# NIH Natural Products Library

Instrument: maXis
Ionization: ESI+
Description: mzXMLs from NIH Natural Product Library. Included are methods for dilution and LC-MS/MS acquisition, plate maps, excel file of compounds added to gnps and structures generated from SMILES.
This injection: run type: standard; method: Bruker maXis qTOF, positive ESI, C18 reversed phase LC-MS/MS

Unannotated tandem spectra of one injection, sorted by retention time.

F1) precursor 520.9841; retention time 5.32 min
102.9652(28)
175.0303(36)
301.0244(28)
308.0296(34)
311.0796(26)
313.0132(26)
315.3451(25)
343.0211(32)
355.0156(28)
357.3802(4)
370.8676(17)
385.1612(19)
411.1462(28)
437.1826(100)
438.2126(27)
494.2785(27)

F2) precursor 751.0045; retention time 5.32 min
181.0880(24)
219.1026(20)
238.9838(22)
242.1042(27)
259.0904(25)
259.7251(22)
337.2403(23)
411.0655(22)
437.1932(100)
438.2003(28)
484.7364(26)
529.2436(24)
537.3962(29)
549.9688(25)
551.1970(23)
649.2046(20)
677.1776(20)
691.2363(31)

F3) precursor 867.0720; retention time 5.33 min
254.2121(3)
279.1371(3)
334.2714(3)
374.9068(3)
437.2037(8)
453.1656(100)
453.2506(5)
454.1697(33)
455.1000(3)
455.1696(15)
456.1647(4)

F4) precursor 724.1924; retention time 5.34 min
203.0204(11)
206.1403(8)
239.1376(12)
262.9877(8)
285.8911(9)
304.1193(10)
337.0937(11)
357.0134(11)
405.2472(9)
415.1146(11)
436.9677(9)
437.1920(100)
437.8210(8)
438.1853(29)
440.2073(11)
453.7466(11)
565.1242(11)
722.5259(8)

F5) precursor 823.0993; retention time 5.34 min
159.0807(12)
262.9070(10)
278.2035(8)
294.1133(12)
408.3019(12)
410.3223(36)
410.3773(10)
437.1925(100)
437.8043(8)
438.1880(42)
439.1927(11)
440.7201(8)
440.8747(9)
470.8113(8)
567.1747(9)
607.0510(12)
703.0677(14)
802.0054(8)

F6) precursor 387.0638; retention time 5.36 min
95.0862(7)
116.0622(6)
123.0213(12)
123.0796(8)
141.0910(100)
142.0935(22)
143.0919(7)
145.0963(7)
147.0613(10)
149.0340(6)
155.0698(7)
163.0619(14)
173.0385(10)
191.0519(15)
192.0566(7)
231.1298(6)
267.0669(7)
361.0220(7)

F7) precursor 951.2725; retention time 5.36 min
105.8755(14)
145.9535(14)
208.0651(11)
271.2496(12)
357.8901(14)
374.2635(12)
422.3885(12)
437.1906(100)
438.1924(29)
438.4084(12)
439.1916(24)
441.3972(11)
534.3427(11)
537.3937(18)
552.0991(16)
586.4374(15)
851.9075(12)
870.3337(12)

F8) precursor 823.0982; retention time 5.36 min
234.9092(8)
248.1653(7)
298.1685(10)
303.1101(9)
304.1297(9)
410.3200(18)
437.1937(100)
438.1974(32)
439.1921(9)
440.2104(9)
456.7446(8)
501.0182(9)
504.8209(9)
608.7587(9)
701.1218(9)
704.6677(7)
727.0643(10)
791.6960(8)

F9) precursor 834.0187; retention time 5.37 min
105.0355(40)
134.9984(46)
140.1667(32)
158.7997(44)
187.0499(34)
199.1145(33)
229.1220(37)
239.1407(37)
264.9893(38)
307.9876(51)
308.0935(100)
322.1960(39)
428.1695(40)
445.2105(41)
453.1998(43)
547.2183(38)
549.2103(32)
802.7045(32)

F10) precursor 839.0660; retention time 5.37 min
158.9653(36)
221.1282(29)
258.0726(27)
293.2299(28)
310.1079(37)
316.1655(37)
333.8966(27)
405.7842(36)
410.8112(35)
425.1602(33)
453.1656(100)
453.4710(29)
454.1653(35)
531.1912(33)
550.2015(28)
553.9244(30)
649.7219(35)
835.4896(30)

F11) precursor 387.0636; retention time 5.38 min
95.0920(5)
107.0851(9)
123.0278(9)
126.9498(5)
139.1131(5)
141.0909(100)
142.0942(6)
146.0472(5)
147.0583(6)
149.0407(7)
163.0535(8)
191.0502(20)
192.0533(5)
229.0978(7)
247.1140(26)
248.1163(15)
333.0642(7)
343.1278(6)

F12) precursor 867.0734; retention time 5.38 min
187.0335(45)
210.1140(47)
234.1014(48)
324.0670(37)
327.8867(49)
341.1435(51)
351.2305(47)
381.2882(41)
409.1789(47)
437.1967(33)
453.1714(100)
454.3189(31)
455.1677(33)
507.1263(36)
513.1589(32)
655.8746(36)
691.7209(32)
787.8699(34)

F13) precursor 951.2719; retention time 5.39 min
158.9652(25)
163.0742(25)
278.8843(22)
421.9467(21)
437.1888(100)
437.2338(22)
438.1902(41)
507.8123(27)
537.3910(23)
565.1341(24)
658.0324(24)
700.0687(22)
726.8816(26)
739.6923(20)
774.1206(21)
812.7433(19)
840.7441(19)
918.2473(19)

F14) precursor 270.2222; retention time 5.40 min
138.9629(18)
156.1772(23)
156.9592(19)
158.1949(100)
159.1912(23)
167.0812(23)
173.1528(24)
254.2756(24)

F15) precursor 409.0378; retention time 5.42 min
121.0309(34)
133.9691(25)
153.0172(28)
163.0731(100)
165.0705(33)
224.9120(23)
227.1097(38)
244.1250(24)
267.0932(40)
269.1039(35)
270.1071(37)
292.7737(31)
297.1661(28)
298.8427(27)
298.8943(28)
325.1216(35)
332.6870(36)
404.0385(29)

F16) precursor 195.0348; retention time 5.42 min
95.0495(48)
99.0827(52)
101.9560(50)
113.9451(52)
121.0321(100)
121.1076(14)
123.0846(38)
149.0581(17)
156.9593(62)
176.0615(28)
181.0747(32)

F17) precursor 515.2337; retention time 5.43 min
107.1038(36)
143.0136(100)
161.0298(44)
185.0626(44)
225.0344(54)
233.0311(48)
278.2004(46)
279.2404(56)
298.8840(49)
312.1373(36)
327.9088(42)
330.0965(60)
347.0102(32)
356.8294(25)
379.0457(53)
402.7793(41)
403.1868(37)
409.1714(35)

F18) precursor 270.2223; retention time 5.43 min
100.9537(37)
101.9540(61)
106.0374(100)
143.0444(76)
155.0923(86)
158.1941(90)
162.0914(94)
168.9439(75)
241.1241(57)
262.2944(94)
268.1970(90)

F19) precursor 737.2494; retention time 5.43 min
129.9885(95)
163.0718(90)
192.9592(80)
275.1217(83)
299.8758(60)
335.0945(83)
384.2090(57)
387.1875(58)
409.1795(58)
441.8618(58)
459.2367(80)
466.1249(57)
515.0278(58)
531.9075(58)
563.3472(68)
570.1700(62)
592.1923(100)
608.0965(78)

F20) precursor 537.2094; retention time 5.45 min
107.0564(91)
123.9428(89)
130.0679(66)
166.9835(77)
214.0794(77)
220.0966(100)
233.1130(75)
249.1823(70)
254.0440(74)
290.0928(87)
314.8647(92)
322.0533(77)
325.0103(68)
330.1542(75)
344.2128(72)
360.3910(81)
362.9458(72)
401.2069(70)

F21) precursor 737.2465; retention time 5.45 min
134.9985(61)
227.1111(70)
269.8944(80)
303.0687(70)
308.9036(89)
372.9749(81)
394.9012(69)
433.1487(69)
448.9477(87)
489.0492(63)
515.0773(70)
535.2542(74)
539.3925(67)
567.7392(67)
657.0990(80)
687.1741(100)
726.7964(78)
728.7131(70)

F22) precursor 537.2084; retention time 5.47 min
129.9839(55)
132.0965(63)
185.0654(78)
227.1124(86)
233.0157(68)
250.8690(52)
253.0267(68)
255.0951(75)
290.0589(51)
299.8997(54)
308.9910(65)
309.0225(69)
321.0789(55)
357.1639(54)
379.2238(100)
425.1377(63)
500.7822(55)
528.3192(69)

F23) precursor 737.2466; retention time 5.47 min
218.1227(88)
299.8791(70)
371.0133(92)
409.1594(76)
412.7297(92)
423.8296(100)
423.8747(72)
425.1377(74)
426.1437(94)
428.8638(72)
438.8962(84)
469.9567(78)
481.7788(96)
490.7803(72)
505.3130(72)
510.1565(72)
536.7239(100)
652.3170(76)

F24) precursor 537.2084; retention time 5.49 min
135.0007(53)
150.1331(83)
156.8694(97)
181.0601(62)
185.0491(80)
190.9268(65)
228.1079(100)
263.9601(75)
284.9227(75)
304.0846(62)
305.8537(63)
308.0295(68)
322.0495(57)
335.0359(73)
369.1983(52)
369.2365(73)
372.0566(87)
419.2773(62)

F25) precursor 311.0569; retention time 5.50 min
95.0435(10)
103.0555(17)
104.0607(13)
104.9784(10)
117.8616(13)
122.0354(21)
123.0448(9)
131.0470(33)
132.8357(12)
137.0271(15)
137.0598(100)
138.0654(18)
149.0693(13)
163.0782(23)
189.0942(11)
226.9550(12)
241.1764(11)
243.0406(13)

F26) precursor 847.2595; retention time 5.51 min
234.1167(27)
248.0524(18)
310.8654(18)
420.8845(17)
437.1946(31)
438.1778(21)
527.1486(18)
537.2911(22)
537.3944(100)
538.2511(16)
538.3920(18)
540.3958(22)
548.8071(18)
579.1534(17)
656.8283(24)
739.0485(21)
760.0372(18)
808.9984(16)

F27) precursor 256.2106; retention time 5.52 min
115.0524(87)
121.9412(57)
121.9720(80)
128.0600(30)
157.0090(11)
171.0483(67)
197.0445(100)
209.0739(65)
239.1315(93)
256.2088(78)

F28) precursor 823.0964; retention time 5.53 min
107.9664(32)
219.9725(34)
220.9329(32)
226.9551(29)
310.1360(33)
313.1822(32)
343.1316(32)
344.3641(33)
350.8764(35)
393.2259(31)
404.0461(32)
405.1390(45)
437.1939(100)
438.1938(52)
507.1041(29)
520.1893(33)
537.3920(39)
654.2295(32)

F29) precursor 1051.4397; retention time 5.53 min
130.1200(12)
297.9760(20)
313.1822(14)
370.4307(15)
382.8406(11)
437.1872(12)
438.2000(16)
525.9292(12)
535.8804(12)
537.3959(100)
538.3947(41)
539.3981(39)
564.7742(13)
711.8606(13)
783.0118(13)
824.9608(19)
856.9689(17)
999.0352(16)

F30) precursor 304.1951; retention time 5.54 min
139.0755(45)
151.9652(41)
157.0514(31)
163.0793(42)
171.0326(45)
207.1044(32)
211.8950(37)
212.2344(100)
213.2355(25)
301.3248(28)

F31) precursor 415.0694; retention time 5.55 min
119.0865(100)
120.0889(21)
133.0643(53)
134.0681(17)
135.0863(24)
136.0851(20)
145.0244(21)
181.9299(7)
183.9704(12)
207.1015(17)
274.8871(11)
295.1860(11)
317.8523(18)
340.1738(11)
395.1067(18)

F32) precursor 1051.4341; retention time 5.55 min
129.0484(14)
187.0580(15)
286.1085(20)
287.0903(14)
296.9291(18)
325.9077(17)
359.2015(14)
437.1964(18)
468.1677(15)
508.8355(18)
513.9574(13)
537.3956(100)
538.3889(44)
539.4026(23)
543.1381(14)
712.1420(16)
815.3168(16)
923.9617(17)

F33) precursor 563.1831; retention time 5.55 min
151.0392(82)
225.0342(85)
242.1819(69)
243.0158(52)
263.1329(44)
290.1299(48)
328.8967(54)
336.1516(85)
337.1083(100)
338.1140(91)
339.1101(67)
402.8148(98)
403.3063(56)
425.1539(43)
436.9593(80)
459.1253(59)
521.1566(50)
561.3030(85)

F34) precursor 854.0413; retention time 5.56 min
105.0334(6)
133.0625(6)
149.0959(8)
211.1142(7)
239.1462(7)
267.1422(6)
286.1039(100)
287.1081(23)
309.1519(6)
327.1599(7)
337.1000(7)
409.1606(9)
509.2149(7)
513.1833(6)
531.1982(43)
532.2019(14)
591.2203(21)
592.2244(6)

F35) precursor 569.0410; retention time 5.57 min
105.0368(91)
107.0892(69)
133.0640(65)
133.1020(64)
147.0792(69)
149.0945(70)
193.0972(100)
195.1141(67)
199.1098(66)
208.1234(72)
209.0920(75)
227.1366(79)
229.1228(67)
239.1465(66)
253.1584(82)
255.1332(80)
281.1600(87)
327.1580(67)

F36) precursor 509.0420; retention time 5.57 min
105.0333(100)
121.0964(23)
138.1335(23)
141.0706(26)
144.0863(25)
147.0784(27)
165.0683(25)
179.0877(27)
180.0956(25)
182.0963(25)
196.1374(25)
198.0990(25)
209.1241(25)
211.1471(25)
221.1251(47)
223.1124(24)
240.1326(29)
401.1745(25)

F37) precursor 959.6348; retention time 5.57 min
105.0424(46)
114.1021(49)
138.0306(41)
244.1215(41)
297.1450(41)
308.0902(54)
335.1304(51)
362.1193(44)
409.1667(40)
441.2255(40)
461.1573(38)
469.1627(46)
488.2303(47)
531.2000(100)
553.3434(40)
591.2111(86)
639.8111(38)
736.1346(46)

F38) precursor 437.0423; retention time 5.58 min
98.9008(54)
104.0627(54)
105.0306(86)
119.0464(78)
138.0240(100)
143.0799(53)
156.1422(54)
159.0147(83)
169.1041(52)
181.0985(49)
182.0748(61)
221.1280(64)
224.0797(52)
274.0670(84)
276.0695(66)
313.0799(57)
346.1204(54)
371.1241(60)

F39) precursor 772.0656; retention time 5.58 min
105.0335(39)
121.1052(19)
143.0539(21)
181.0959(26)
195.0775(19)
197.0970(33)
218.1185(100)
219.1248(29)
246.1135(61)
247.1167(19)
264.1217(48)
267.1067(20)
281.1503(28)
299.1693(27)
309.1494(25)
327.1515(23)
327.1749(24)
437.1901(21)

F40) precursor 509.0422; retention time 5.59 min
105.0341(100)
105.0678(21)
117.0692(24)
142.1649(14)
147.0779(19)
149.0929(46)
172.0884(20)
183.2288(16)
194.1067(20)
195.1167(14)
211.0759(22)
219.1183(17)
221.1252(17)
223.1129(30)
224.1134(18)
241.1207(22)
267.1365(17)
293.1140(14)

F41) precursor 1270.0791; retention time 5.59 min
281.1544(6)
286.1044(100)
287.1072(17)
309.1452(4)
327.1589(5)
409.1618(5)
437.1913(54)
438.1944(14)
509.2155(5)
531.1971(35)
532.2001(10)
533.1988(5)
591.2186(39)
592.2216(16)
593.2250(6)
854.3343(19)
855.3370(15)
856.3373(4)

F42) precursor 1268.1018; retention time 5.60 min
105.0326(5)
268.0964(4)
281.1541(5)
286.1042(100)
287.1077(15)
327.1586(7)
437.1933(63)
438.1952(17)
509.2177(8)
531.1967(39)
532.2016(16)
547.2315(4)
565.1863(4)
591.2183(47)
592.2217(24)
854.3326(30)
855.3325(17)
856.3408(8)

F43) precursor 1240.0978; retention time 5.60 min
149.0953(8)
268.0938(8)
281.1523(13)
286.1032(100)
287.1090(13)
309.1482(10)
310.1507(8)
327.1576(8)
409.1706(15)
410.3166(9)
531.1990(39)
532.1935(15)
533.2120(10)
547.2297(14)
591.2178(42)
592.2239(18)
854.3290(29)
855.3349(9)

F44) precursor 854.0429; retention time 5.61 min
105.0342(8)
133.0649(4)
237.1294(4)
239.1420(4)
253.1559(4)
268.0961(3)
281.1541(4)
286.1055(100)
287.1072(20)
327.1602(7)
409.1631(6)
437.1938(5)
531.1973(37)
532.1989(13)
547.2286(4)
591.2197(15)
592.2193(5)
593.2230(4)

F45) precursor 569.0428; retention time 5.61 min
105.0340(100)
131.0858(37)
143.0867(30)
149.0966(36)
157.0999(31)
175.0754(25)
195.1142(41)
201.1306(29)
221.1308(25)
223.1125(25)
224.1219(33)
237.1258(26)
238.1366(30)
251.1025(25)
252.1116(26)
263.1465(49)
309.1504(28)
327.1565(32)

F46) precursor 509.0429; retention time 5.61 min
105.0329(100)
119.0479(49)
119.0806(34)
133.0630(55)
145.0677(36)
146.0739(36)
175.0763(56)
191.0728(32)
195.1158(33)
196.1238(36)
208.1141(34)
220.1275(34)
222.1487(35)
223.1108(48)
230.1115(35)
234.1442(46)
237.1231(43)
256.1676(32)

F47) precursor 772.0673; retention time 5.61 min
100.0757(39)
119.0466(26)
136.0771(37)
141.0614(27)
147.0936(32)
150.8120(26)
167.0711(26)
197.1042(27)
218.1167(100)
219.1167(37)
220.1304(40)
222.1418(40)
235.1505(27)
246.1151(42)
264.1225(47)
309.1528(33)
327.1612(50)
337.1927(26)

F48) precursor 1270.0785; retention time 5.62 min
133.0659(7)
227.1422(6)
245.1306(7)
286.1051(100)
287.1064(20)
309.1471(7)
327.1593(11)
437.1919(58)
438.1973(32)
531.1995(36)
532.2031(12)
547.2234(7)
565.1877(9)
591.2197(41)
592.2206(13)
854.3309(32)
855.3370(12)
856.3473(9)

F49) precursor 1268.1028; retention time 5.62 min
149.0947(8)
268.1057(9)
281.1453(10)
286.1053(95)
287.1096(10)
288.1122(10)
309.1417(10)
409.1623(11)
437.1917(100)
438.1965(28)
439.1967(10)
531.2002(32)
532.2086(10)
591.2203(52)
592.2203(24)
854.3392(52)
855.3401(22)
856.3569(9)

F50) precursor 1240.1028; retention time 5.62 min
151.1152(16)
250.1856(18)
252.1507(15)
253.0839(15)
259.1611(15)
286.1045(100)
287.1079(18)
299.1663(21)
308.1020(17)
345.1700(14)
409.1700(18)
453.1621(15)
481.1154(13)
531.1955(40)
591.2229(50)
637.6644(13)
854.3441(49)
855.3375(22)

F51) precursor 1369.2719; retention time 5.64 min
171.1135(46)
199.1119(58)
213.0847(49)
227.1428(49)
285.0977(49)
286.1004(55)
361.2379(44)
381.9769(48)
487.2113(51)
510.2063(48)
537.3974(86)
591.2223(56)
592.2282(100)
856.3813(49)
868.2866(45)
1003.1481(45)
1011.2711(49)
1061.5392(58)

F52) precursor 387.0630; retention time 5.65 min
121.0484(9)
123.0257(18)
123.0846(7)
133.1020(8)
141.0910(100)
141.1157(7)
141.9278(7)
142.1057(9)
147.0579(11)
157.0715(8)
161.0726(8)
163.0544(13)
173.0585(8)
191.0499(12)
201.1149(9)
228.1892(8)
247.1177(15)
341.2358(7)

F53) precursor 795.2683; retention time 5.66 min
154.0974(91)
158.9704(93)
215.0852(95)
225.0881(73)
255.1428(58)
269.0874(73)
276.1261(64)
278.2103(67)
278.8912(75)
304.9531(71)
315.1791(73)
325.7355(71)
343.1516(100)
471.0793(71)
478.0424(67)
494.8187(64)
682.1383(73)
782.6671(71)

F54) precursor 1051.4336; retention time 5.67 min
114.1087(15)
129.0530(11)
179.9623(11)
209.0827(12)
337.9130(10)
459.3645(11)
536.8809(10)
537.3896(100)
538.3968(47)
538.5101(11)
539.0690(13)
539.3879(20)
540.4053(12)
554.0372(11)
714.7261(10)
864.9116(10)
906.3815(10)
919.8652(10)

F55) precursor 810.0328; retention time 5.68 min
122.0622(18)
158.9628(17)
182.1099(15)
213.1179(17)
226.9282(15)
229.9212(18)
261.1267(17)
268.0893(15)
286.1000(35)
292.8996(15)
343.1392(16)
391.1056(15)
479.0176(15)
487.1628(17)
513.0197(15)
547.1879(100)
548.2011(24)
688.2589(25)

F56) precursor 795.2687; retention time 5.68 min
122.0556(45)
158.9654(47)
167.0890(41)
211.1483(38)
228.8782(47)
235.1504(55)
240.0982(100)
243.1308(38)
281.1359(52)
344.1353(36)
356.2017(38)
445.2569(48)
507.8800(39)
537.3896(40)
589.1060(42)
624.0919(50)
790.7572(48)
792.9064(41)

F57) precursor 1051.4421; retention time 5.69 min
129.0507(11)
135.0031(19)
139.9125(12)
164.8302(13)
383.6902(14)
418.1494(14)
490.0796(12)
491.4420(12)
495.1198(12)
504.7496(13)
533.2072(15)
537.3931(100)
537.4898(14)
538.3889(54)
619.0803(12)
896.2595(12)
921.9850(12)
944.1688(12)

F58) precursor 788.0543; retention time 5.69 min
105.0410(17)
115.9101(15)
121.0637(15)
158.1023(16)
159.1162(15)
163.0896(15)
197.1352(23)
218.1177(100)
225.1262(22)
231.1450(15)
243.1378(24)
246.1109(31)
254.1202(19)
287.1524(15)
297.1475(34)
298.1755(15)
325.1505(17)
588.2664(16)

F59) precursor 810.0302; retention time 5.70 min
120.0172(7)
122.0542(10)
136.0737(7)
149.0914(11)
183.1106(10)
219.1265(7)
242.1204(7)
268.0911(8)
286.1044(39)
287.1072(13)
425.1548(19)
426.1743(8)
519.2012(13)
529.1864(8)
547.1935(100)
548.1931(19)
549.1974(7)
565.1888(6)

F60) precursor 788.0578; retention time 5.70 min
121.1055(15)
136.0725(24)
177.0578(15)
183.1235(13)
199.1056(15)
209.1369(20)
211.7650(15)
218.1177(100)
219.1218(28)
246.1146(27)
252.1440(15)
253.1298(13)
288.1675(14)
325.1399(18)
326.3755(13)
506.2152(14)
538.4182(15)
588.2559(37)

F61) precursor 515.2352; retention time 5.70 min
105.0010(31)
107.9686(31)
112.9615(34)
115.0217(38)
142.9350(28)
143.0159(100)
143.9839(41)
144.0126(36)
161.0311(27)
177.1116(37)
204.0855(23)
246.0569(34)
291.1552(26)
311.1222(30)
373.1368(36)
391.1297(29)
400.8247(31)
407.1331(25)

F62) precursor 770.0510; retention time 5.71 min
218.1350(20)
226.9644(16)
231.0485(23)
233.0950(17)
251.0175(24)
348.9522(15)
381.0287(22)
395.6570(18)
406.1057(18)
440.4952(16)
530.0597(17)
536.7385(15)
537.3895(100)
538.3992(37)
539.4069(17)
543.0510(18)
617.2105(17)
767.5410(15)

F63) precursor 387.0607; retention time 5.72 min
95.0883(28)
105.0343(27)
110.9525(26)
129.0577(26)
130.1520(26)
135.0588(28)
136.9234(24)
141.0928(100)
142.0936(49)
150.0431(27)
154.9312(23)
163.0536(28)
171.0772(30)
191.0566(47)
214.1786(25)
233.1588(35)
247.1063(26)
323.1260(30)

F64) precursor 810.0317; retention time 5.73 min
122.0658(19)
136.0784(19)
196.9555(20)
205.0933(19)
223.1606(21)
268.1004(19)
286.1053(61)
287.1043(22)
288.1034(22)
425.1516(25)
487.1946(23)
510.8363(23)
518.0635(20)
537.3936(29)
547.1982(100)
548.2036(50)
549.1969(28)
739.6885(19)

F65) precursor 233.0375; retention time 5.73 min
107.0668(34)
115.0575(32)
121.0655(46)
121.0713(33)
122.0206(37)
137.0595(31)
144.0628(34)
145.0654(34)
149.0993(49)
161.0624(100)
162.0669(54)
173.9134(40)
175.0719(92)
176.0820(66)
177.0930(35)
204.0742(59)
205.0863(80)
206.0921(37)

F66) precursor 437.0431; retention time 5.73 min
116.9712(33)
133.0218(36)
135.0819(100)
173.1347(42)
223.0357(52)
256.0468(50)
298.8740(36)
303.1211(48)
392.1420(40)
392.3036(32)
434.3389(50)

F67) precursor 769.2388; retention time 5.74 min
188.0505(6)
254.1205(8)
288.9892(7)
302.1205(6)
302.9271(7)
322.6934(6)
335.9625(8)
358.1619(6)
428.8480(7)
457.0219(6)
479.0705(7)
485.3640(6)
493.1958(7)
537.3914(100)
538.2595(6)
538.3987(26)
539.3958(19)
540.4034(12)

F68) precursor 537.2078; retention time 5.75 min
107.9686(96)
225.1419(69)
233.2347(96)
256.0907(69)
261.1192(79)
277.1689(67)
294.0146(100)
309.2466(65)
322.0498(79)
335.1820(88)
340.8426(77)
371.2206(92)
379.8095(77)
461.8207(73)
465.2144(75)
474.2642(67)
534.2649(71)
534.3431(79)

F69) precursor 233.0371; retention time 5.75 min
107.0482(35)
109.0612(39)
121.0692(75)
121.1120(48)
128.0647(41)
137.0586(65)
141.0661(35)
144.0603(34)
147.0427(35)
158.0483(43)
160.0575(41)
161.0607(100)
162.0571(36)
175.0744(66)
176.0816(89)
177.0916(82)
205.0835(100)
206.0919(63)

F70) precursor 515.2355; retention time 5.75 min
104.9972(29)
115.0173(47)
133.0286(22)
142.9397(20)
143.0162(100)
143.0397(20)
145.0150(22)
189.0588(24)
198.1078(35)
261.1803(15)
274.8973(24)
293.1723(22)
301.1455(29)
343.1297(34)
373.7712(18)
400.4739(30)
401.2031(29)
405.8007(23)

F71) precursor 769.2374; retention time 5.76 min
107.9644(13)
201.8171(13)
211.8923(11)
219.7514(15)
226.9493(13)
255.0952(15)
310.9078(14)
437.1997(13)
514.1384(14)
537.3917(100)
538.3925(33)
539.3860(24)
591.2240(12)
604.7295(11)
663.3536(14)
674.8334(13)
680.0297(11)
766.4932(12)

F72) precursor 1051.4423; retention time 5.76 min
117.0098(12)
129.0553(10)
275.0491(15)
324.3720(12)
502.2623(10)
519.7632(10)
523.2538(12)
537.3913(100)
538.4026(56)
539.3602(13)
539.3980(43)
540.3868(12)
589.0676(16)
599.3431(10)
606.9683(11)
686.2565(11)
855.3799(12)
1049.6154(11)

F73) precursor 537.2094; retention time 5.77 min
128.9492(63)
135.0056(58)
169.0682(100)
190.0838(60)
195.9818(47)
198.1443(65)
213.1662(63)
227.0964(54)
241.0130(63)
259.0299(44)
261.0068(67)
262.9171(75)
303.2423(61)
330.3897(54)
370.1977(51)
437.1847(60)
531.8299(81)
534.3527(61)

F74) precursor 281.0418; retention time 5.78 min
97.9882(47)
129.0848(8)
133.0602(85)
149.0270(70)
157.8733(5)
183.0783(39)
184.9438(45)
202.0293(33)
221.9402(9)
222.0885(100)
223.1843(43)
279.1747(26)
